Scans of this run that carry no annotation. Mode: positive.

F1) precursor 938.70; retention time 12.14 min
mz = [158.96, 226.95, 362.93, 566.89, 634.88, 702.87, 770.85, 906.83, 935.76, 936.57];
intensity = [33, 100, 15, 25, 14, 14, 20, 15, 13, 15];

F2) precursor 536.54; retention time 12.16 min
mz = [226.95, 242.93, 284.29, 297.35, 453.80, 489.82, 533.33, 534.55, 536.43, 536.57];
intensity = [13, 11, 15, 11, 10, 11, 10, 15, 16, 100];

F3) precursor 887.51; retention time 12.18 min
mz = [226.95, 531.24, 549.25, 559.23, 591.26, 592.26, 608.26, 609.27, 610.27, 887.56];
intensity = [15, 25, 21, 14, 100, 25, 15, 48, 21, 90];

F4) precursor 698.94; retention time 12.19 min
mz = [99.72, 158.96, 226.95, 362.93, 430.91, 431.92, 498.90, 566.89, 634.88, 698.99];
intensity = [8, 24, 100, 28, 56, 9, 23, 31, 9, 17];

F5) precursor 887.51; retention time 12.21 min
mz = [226.95, 531.24, 532.24, 559.23, 591.26, 592.26, 608.26, 609.27, 610.28, 887.57];
intensity = [19, 20, 15, 32, 100, 34, 17, 59, 30, 92];

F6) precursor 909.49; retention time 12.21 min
mz = [226.95, 430.91, 537.23, 538.23, 555.24, 581.22, 631.25, 632.26, 634.88, 909.55];
intensity = [81, 25, 43, 24, 42, 37, 51, 37, 28, 100];

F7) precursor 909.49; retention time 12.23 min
mz = [226.95, 362.93, 537.22, 538.23, 555.24, 581.22, 631.25, 632.26, 634.86, 909.55];
intensity = [34, 28, 47, 29, 38, 30, 100, 28, 30, 87];

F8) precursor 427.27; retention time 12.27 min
mz = [146.12, 214.26, 217.11, 226.95, 294.95, 362.94, 385.17, 396.24, 424.45, 427.29];
intensity = [7, 7, 9, 100, 17, 7, 8, 7, 7, 19];

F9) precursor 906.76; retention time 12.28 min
mz = [226.95, 537.23, 555.24, 566.89, 587.26, 631.25, 634.87, 702.86, 770.85, 903.56];
intensity = [85, 100, 60, 45, 53, 72, 57, 46, 64, 53];

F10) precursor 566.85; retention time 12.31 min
mz = [158.96, 226.95, 227.95, 294.94, 362.93, 363.93, 430.92, 498.90, 564.62, 566.62];
intensity = [20, 84, 5, 35, 100, 9, 64, 6, 10, 6];

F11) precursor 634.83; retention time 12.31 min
mz = [158.96, 226.95, 282.18, 294.94, 362.93, 363.94, 430.92, 498.90, 499.92, 566.90];
intensity = [41, 100, 10, 11, 43, 9, 54, 14, 9, 8];

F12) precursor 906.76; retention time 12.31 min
mz = [226.95, 537.23, 538.23, 555.24, 556.24, 581.22, 582.22, 613.24, 631.25, 632.26];
intensity = [82, 70, 21, 50, 29, 42, 21, 58, 100, 40];

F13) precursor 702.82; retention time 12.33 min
mz = [158.97, 226.95, 294.94, 362.93, 430.91, 431.92, 498.91, 566.89, 634.87, 702.54];
intensity = [25, 100, 9, 28, 76, 12, 41, 27, 12, 11];

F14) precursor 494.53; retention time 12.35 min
mz = [158.97, 226.95, 228.24, 242.29, 362.93, 425.12, 430.91, 491.80, 494.57, 494.78];
intensity = [1, 18, 1, 1, 6, 1, 4, 1, 100, 1];

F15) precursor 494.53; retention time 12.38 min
mz = [226.95, 242.28, 270.32, 288.93, 294.94, 362.93, 430.92, 491.54, 492.54, 494.57];
intensity = [18, 1, 1, 1, 1, 5, 1, 2, 2, 100];

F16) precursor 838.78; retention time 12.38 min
mz = [226.95, 294.94, 362.93, 430.91, 498.90, 566.89, 702.87, 770.85, 838.57, 838.84];
intensity = [100, 22, 55, 34, 14, 20, 69, 26, 16, 21];

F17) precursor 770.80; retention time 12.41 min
mz = [158.96, 226.95, 362.93, 430.91, 498.90, 499.91, 566.89, 574.14, 634.88, 770.84];
intensity = [21, 100, 18, 26, 34, 8, 39, 7, 11, 8];

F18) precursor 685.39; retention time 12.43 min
mz = [226.95, 243.94, 336.22, 388.87, 411.95, 430.91, 593.83, 664.46, 685.43, 685.60];
intensity = [2, 1, 1, 1, 1, 1, 1, 1, 100, 1];

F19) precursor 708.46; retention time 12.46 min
mz = [158.96, 226.95, 439.20, 495.26, 496.26, 551.32, 552.32, 663.45, 664.46, 708.50];
intensity = [17, 19, 26, 100, 35, 50, 19, 48, 34, 64];

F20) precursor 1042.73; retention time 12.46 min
mz = [226.95, 294.94, 362.92, 430.91, 431.92, 770.85, 838.82, 872.84, 906.83, 1042.84];
intensity = [100, 13, 53, 49, 20, 27, 20, 31, 26, 15];

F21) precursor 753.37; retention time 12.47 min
mz = [158.97, 226.95, 247.10, 685.43, 686.43, 709.37, 710.38, 711.37, 713.39, 749.50];
intensity = [24, 28, 16, 100, 55, 78, 33, 39, 18, 20];

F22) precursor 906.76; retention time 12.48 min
mz = [226.95, 430.92, 537.22, 555.23, 556.24, 581.22, 587.26, 613.24, 631.25, 632.25];
intensity = [75, 29, 64, 64, 22, 41, 35, 31, 100, 30];

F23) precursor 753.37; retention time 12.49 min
mz = [158.96, 226.95, 498.88, 685.43, 686.44, 687.43, 709.38, 710.38, 711.38, 712.38];
intensity = [10, 19, 10, 100, 70, 12, 59, 21, 38, 18];

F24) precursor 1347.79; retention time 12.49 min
mz = [226.95, 362.93, 430.91, 685.43, 685.52, 686.43, 687.44, 688.44, 864.79, 1347.87];
intensity = [4, 3, 3, 100, 5, 38, 12, 3, 3, 13];

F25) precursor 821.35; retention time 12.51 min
mz = [156.14, 157.10, 161.11, 163.11, 164.15, 226.95, 362.93, 685.43, 686.44, 687.45];
intensity = [11, 12, 15, 18, 11, 19, 13, 100, 60, 10];

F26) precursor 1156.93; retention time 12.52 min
mz = [218.92, 219.09, 226.95, 362.92, 494.56, 495.57, 496.57, 498.90, 566.90, 1157.02];
intensity = [11, 7, 30, 13, 100, 36, 14, 18, 9, 15];

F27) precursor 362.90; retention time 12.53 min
mz = [158.95, 159.96, 176.97, 194.87, 226.94, 227.94, 228.93, 360.21, 361.21, 363.22];
intensity = [69, 4, 3, 2, 100, 4, 3, 19, 8, 3];

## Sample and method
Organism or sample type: Cyanobacteria
Mass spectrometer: maXis
Preparation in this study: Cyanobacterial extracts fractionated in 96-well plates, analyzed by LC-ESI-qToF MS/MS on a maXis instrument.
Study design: A library of chromatographic fractions from cyanobacteria collections was profiled by LC-MS/MS for molecular networking and natural product discovery. Runs are plate-well fractions plus DMSO and solvent blanks; no treatment comparison is designed.
Method: LC-ESI-qToF MS/MS, maXis
Title: Cyanobacteria
